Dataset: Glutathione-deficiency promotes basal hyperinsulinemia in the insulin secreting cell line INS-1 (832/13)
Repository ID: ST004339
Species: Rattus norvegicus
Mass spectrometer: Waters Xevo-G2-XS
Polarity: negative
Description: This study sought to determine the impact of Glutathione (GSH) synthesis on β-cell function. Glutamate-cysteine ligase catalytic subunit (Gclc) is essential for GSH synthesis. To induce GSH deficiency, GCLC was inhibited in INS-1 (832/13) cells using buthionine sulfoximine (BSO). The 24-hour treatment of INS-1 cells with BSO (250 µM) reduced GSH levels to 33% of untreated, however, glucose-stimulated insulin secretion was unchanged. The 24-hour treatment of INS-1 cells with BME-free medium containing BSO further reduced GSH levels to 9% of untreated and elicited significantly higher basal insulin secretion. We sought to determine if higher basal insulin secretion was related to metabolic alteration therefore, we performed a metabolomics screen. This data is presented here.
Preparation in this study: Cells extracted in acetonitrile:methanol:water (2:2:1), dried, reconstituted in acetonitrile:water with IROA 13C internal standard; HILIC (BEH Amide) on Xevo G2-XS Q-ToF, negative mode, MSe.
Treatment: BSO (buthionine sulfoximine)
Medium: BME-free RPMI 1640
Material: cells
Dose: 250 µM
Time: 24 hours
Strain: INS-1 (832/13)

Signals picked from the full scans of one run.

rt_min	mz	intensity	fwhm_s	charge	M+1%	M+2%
2.19	918.621	1.3e4	5	1	56	-
2.19	954.628	5.6e3	6	1	69	-
2.19	908.630	6.5e3	6	1	52	-
2.19	952.607	5.9e3	7	1	48	-
2.20	920.631	1.4e4	4	1	53	-
2.20	313.237	6.9e3	11	1	25	-
2.20	811.567	4.9e3	4	-	-	-
2.20	890.591	6.9e4	3	1	49	-
2.20	878.592	6.9e4	4	1	45	-
2.20	880.606	5.0e4	5	1	40	-
2.20	876.576	4.9e4	3	1	48	-
2.20	922.641	7.2e3	1	-	-	-
2.21	896.619	2.4e4	6	1	43	-
2.21	874.565	9.8e3	5	-	-	-
2.21	888.578	9.4e3	4	1	55	-
2.21	834.600	7.7e3	3	-	-	-
2.21	948.600	7.0e3	5	1	58	92
2.21	170.081	5.3e3	11	-	-	-
2.21	806.573	4.6e4	5	1	36	-
2.21	808.583	2.4e4	5	1	45	-
2.21	822.589	1.7e4	9	-	-	-
2.21	849.575	1.1e4	7	-	-	-
2.21	253.032	7.7e3	6	-	-	-
2.21	761.509	6.9e3	4	-	-	-
2.21	792.842	4.9e3	2	-	-	-
2.22	760.517	1.2e4	1	-	-	-
2.22	200.128	1.0e4	9	-	-	-
2.22	863.555	6.1e3	5	-	-	-
2.22	862.559	1.2e4	4	1	54	-
2.22	748.800	7.0e3	2	-	-	-
2.23	736.512	1.9e4	2	-	-	-
2.23	719.466	1.4e4	4	-	-	-
2.23	848.550	1.3e4	6	-	-	-
2.23	735.502	7.1e3	3	-	-	-
2.23	734.507	8.4e3	5	-	-	-
2.24	721.483	6.6e4	4	-	-	-
2.24	838.560	5.8e4	3	1	48	-
2.24	780.554	5.3e4	3	1	41	-
2.24	824.547	4.1e4	3	1	45	-
2.24	695.464	3.4e4	4	1	41	-
2.24	823.563	1.4e4	3	-	-	-
2.24	147.065	1.4e4	14	-	-	-
2.24	840.868	1.1e4	2	-	-	-
2.24	922.580	8.4e3	3	-	-	-
2.24	228.159	7.3e3	6	-	-	-
2.24	436.279	6.4e3	3	-	-	-
2.24	720.492	3.3e4	3	-	-	-
2.24	752.541	3.1e4	4	1	37	-
2.24	798.599	1.3e4	3	-	-	-
2.24	722.784	1.2e4	2	-	-	-
2.24	303.231	1.1e4	5	1	18	-
2.24	709.479	6.1e3	4	1	64	-
2.24	187.097	5.3e3	6	-	-	-
2.25	248.973	1.6e4	4	-	-	-
2.25	858.617	1.3e4	7	1	43	-
2.25	836.542	8.2e3	4	-	-	-
2.25	552.271	1.2e4	12	-	-	-
2.25	873.614	8.5e3	3	-	-	-
2.26	725.514	4.7e4	4	-	-	-
2.26	784.583	2.6e4	3	1	44	-
2.26	812.541	2.6e4	3	1	51	-
2.26	782.568	1.7e4	5	1	45	-
2.26	926.600	7.0e3	9	-	-	-
2.26	924.599	5.3e3	5	1	51	-
2.26	554.285	5.2e3	14	-	-	-
2.26	912.593	5.1e3	8	-	-	-
2.26	726.517	4.2e4	4	1	44	-
2.26	786.509	3.6e4	3	1	47	-
2.26	799.547	1.1e4	2	-	-	-
2.26	694.457	4.9e3	5	-	-	-
2.27	814.560	5.3e4	4	1	41	-
2.27	754.539	2.5e4	5	-	-	-
2.27	798.529	1.4e4	3	-	-	-
2.27	822.573	1.3e4	6	-	-	-
2.27	713.503	7.6e3	3	-	-	-
2.27	693.448	6.6e3	8	-	-	-
2.27	711.497	5.3e3	2	-	-	-
2.27	756.554	4.8e4	4	1	44	-
2.27	697.479	4.7e4	4	1	61	-
2.27	766.818	3.7e4	4	1	6	-
2.27	800.548	3.5e4	4	-	-	-
2.27	752.528	2.6e4	3	-	-	-
2.27	764.802	1.1e4	2	-	-	-
2.27	834.527	8.9e3	4	-	-	-
2.27	445.271	6.5e3	8	1	35	-
2.28	528.271	3.1e4	10	1	28	-
2.28	741.523	2.7e4	7	-	-	-
2.28	801.562	2.2e4	5	-	-	-
2.28	480.307	9.8e3	8	-	-	-
2.28	742.815	9.4e3	2	-	-	-
2.28	762.787	7.4e3	2	-	-	-
2.28	901.590	5.2e3	6	-	-	-
2.28	816.865	5.1e3	2	-	-	-
2.29	760.493	6.4e4	3	1	40	-
2.29	758.568	5.2e4	4	-	-	-
2.29	728.525	4.7e4	5	1	39	-
2.29	821.580	3.1e4	10	-	-	-
2.29	775.534	2.9e4	3	-	-	-
2.29	818.878	2.6e4	2	-	-	-
2.29	744.829	2.3e4	3	-	-	-
